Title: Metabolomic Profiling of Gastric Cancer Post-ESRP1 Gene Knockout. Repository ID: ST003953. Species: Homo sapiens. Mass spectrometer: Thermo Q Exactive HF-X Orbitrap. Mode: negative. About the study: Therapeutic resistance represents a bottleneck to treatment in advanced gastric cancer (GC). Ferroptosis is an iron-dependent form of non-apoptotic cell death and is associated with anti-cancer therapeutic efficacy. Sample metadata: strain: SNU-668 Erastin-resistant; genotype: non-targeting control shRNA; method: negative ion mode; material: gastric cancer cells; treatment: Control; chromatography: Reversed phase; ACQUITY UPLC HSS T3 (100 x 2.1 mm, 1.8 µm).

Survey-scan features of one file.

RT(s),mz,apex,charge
26,296.8687,4.9e5,-
26,318.8507,4.6e5,-
26,205.0534,3.7e5,-
27,234.8685,3.0e6,-
27,120.9267,2.8e6,-
27,250.8425,2.4e6,-
27,236.8655,2.1e6,-
27,244.8766,1.7e6,-
27,252.8397,1.7e6,-
27,228.9025,1.7e6,-
27,318.8298,1.6e6,-
27,304.8324,1.5e6,-
27,238.8893,1.4e6,-
27,312.8641,1.3e6,-
27,296.8479,1.3e6,-
27,160.9146,1.3e6,-
27,296.8899,1.2e6,-
27,230.8996,1.1e6,-
27,246.8737,9.8e5,-
27,280.8741,9.3e5,-
27,314.8612,9.3e5,-
27,298.8452,8.3e5,-
27,370.8010,7.0e5,-
27,172.9406,7.0e5,-
27,186.9176,6.8e5,-
27,358.8482,6.0e5,-
27,240.8866,5.6e5,-
27,430.7564,5.2e5,-
27,354.8273,4.4e5,-
27,446.7312,4.3e5,-
27,163.9902,2.2e6,-
27,294.8035,2.0e6,-
27,212.0203,1.4e6,-
27,236.8448,1.4e6,-
27,234.8476,1.4e6,-
27,179.0554,1.3e6,-
27,310.7981,1.3e6,-
27,384.7305,1.3e6,-
27,308.8011,1.3e6,-
27,292.8064,1.2e6,-
27,224.8188,1.2e6,-
27,218.8736,1.2e6,-
27,368.7564,1.2e6,-
27,292.8273,1.2e6,-
27,220.8707,1.1e6,-
27,310.7775,1.1e6,-
27,162.9117,9.5e5,-
27,294.8241,9.5e5,-
27,366.7597,8.2e5,-
27,382.7335,8.2e5,-
27,442.6890,8.2e5,-
27,324.7749,8.1e5,-
27,370.7534,6.0e5,-
27,240.7928,5.5e5,-
27,184.8309,4.7e5,-
27,424.7183,4.6e5,-
27,386.7279,4.6e5,-
27,440.6922,4.5e5,-
27,223.9937,4.3e5,-
27,352.7825,4.2e5,-
27,312.7955,4.0e5,-
27,444.7337,3.7e5,-
27,488.7153,3.3e5,-
27,228.0638,3.6e6,-
27,150.8857,3.5e6,-
27,284.7748,3.0e6,-
27,176.0088,2.9e6,-
27,286.7718,2.5e6,-
27,288.8164,2.3e6,-
27,286.8192,2.2e6,-
27,112.8949,2.2e6,-
27,282.7776,1.9e6,-
27,226.8159,1.8e6,-
27,268.8008,1.8e6,-
27,346.7746,1.7e6,-
27,300.7485,1.7e6,-
27,168.8568,1.6e6,-
27,266.8038,1.5e6,-
27,362.7487,1.5e6,-
27,211.9703,1.5e6,-
27,166.8598,1.4e6,-
27,270.7978,1.4e6,-
27,344.7776,1.4e6,-
27,197.9698,1.4e6,-
27,302.7458,1.3e6,-
27,191.0012,1.3e6,-
27,74.0236,1.3e6,-
27,210.8418,1.3e6,-
27,298.7515,1.3e6,-
27,348.7719,1.3e6,-
27,154.8799,1.2e6,-
27,304.7902,1.1e6,-
27,302.7931,1.0e6,-
27,360.7516,1.0e6,-
27,208.8448,1.0e6,-
27,288.7691,9.8e5,-
27,228.8130,9.0e5,-
27,212.8389,8.5e5,-
27,420.7072,8.1e5,-
27,290.8136,8.1e5,-
27,138.9200,8.1e5,-
27,110.0713,8.0e5,-
27,274.8394,8.0e5,-
27,72.0080,7.9e5,-
27,422.7040,7.8e5,-
27,364.7457,7.8e5,-
27,155.0586,7.4e5,-
27,426.7151,7.4e5,-
27,409.8817,7.2e5,-
27,242.7900,7.2e5,-
27,424.7489,6.5e5,-
27,418.7100,6.4e5,-
27,404.7332,6.3e5,-
27,205.9622,6.0e5,-
27,204.9782,5.9e5,-
27,181.9653,5.9e5,-
27,360.7041,5.8e5,-
27,140.9171,5.7e5,-
27,406.7302,5.6e5,-
27,402.7360,5.4e5,-
27,344.7307,5.2e5,-
27,342.7332,5.2e5,-
27,378.7227,5.1e5,-
27,286.0227,5.0e5,-
27,269.9292,4.0e5,-
27,246.9630,3.8e5,-
27,436.6811,3.8e5,-
27,306.7876,3.7e5,-
27,173.1036,3.7e5,-
27,350.7861,3.7e5,-
28,189.9882,3.7e6,-
28,113.0346,3.7e6,-
28,114.0186,3.0e6,-
28,188.0669,2.9e6,-
28,203.0199,2.0e6,-
28,127.0503,2.0e6,-
28,167.0221,1.8e6,-
28,136.9167,1.8e6,-
28,191.0667,1.4e6,-
28,191.9855,1.3e6,-
28,122.9842,1.2e6,-
28,330.8007,1.1e6,-
28,337.9940,9.4e5,-
28,190.0382,9.2e5,-
28,275.9939,7.6e5,-
28,251.0048,7.1e5,-
28,273.9711,6.8e5,-
28,169.0191,6.3e5,-
28,244.8345,5.8e5,-
28,469.8848,5.4e5,-
28,407.8846,5.2e5,-
28,428.7594,5.1e5,-
28,455.9077,5.1e5,-
28,272.0071,4.4e5,-
28,453.9106,4.1e5,-
28,176.0427,3.7e5,-
28,168.8354,3.6e6,-
28,164.8352,3.0e6,-
28,172.8292,2.9e6,-
28,225.9860,2.4e6,-
28,219.0450,2.3e6,-
28,354.0719,1.9e6,-
28,202.0826,1.7e6,-
28,287.9865,1.6e6,-
28,241.9600,1.4e6,-
28,181.0377,1.3e6,-
28,174.8281,1.3e6,-
28,294.0690,1.3e6,-
28,275.0538,1.1e6,-
28,155.8647,1.1e6,-
28,181.0710,1.1e6,-
28,395.9522,9.8e5,-
28,259.1045,9.6e5,-
28,299.9187,9.2e5,-
28,246.0728,8.1e5,-
28,303.9603,8.1e5,-
28,189.0509,7.7e5,-
28,243.9575,7.3e5,-
28,397.9491,7.1e5,-
28,165.0397,6.6e5,-
28,471.8818,6.1e5,-
28,277.9908,5.3e5,-
28,221.9752,4.8e5,-
28,473.9264,4.6e5,-
28,353.9677,4.6e5,-
28,316.0118,4.6e5,-
28,230.0067,4.5e5,-
28,229.0227,4.3e5,-
28,413.9232,4.3e5,-
28,419.8772,3.4e5,-
28,349.9261,3.1e5,-
28,97.9727,3.0e5,-
29,187.0371,3.1e6,-
29,195.8102,3.1e6,-
29,266.0045,2.9e6,-
29,272.0652,2.8e6,-
29,294.0471,2.6e6,-
29,445.0522,2.5e6,-
29,565.0464,2.4e6,1
29,135.8937,1.7e6,-
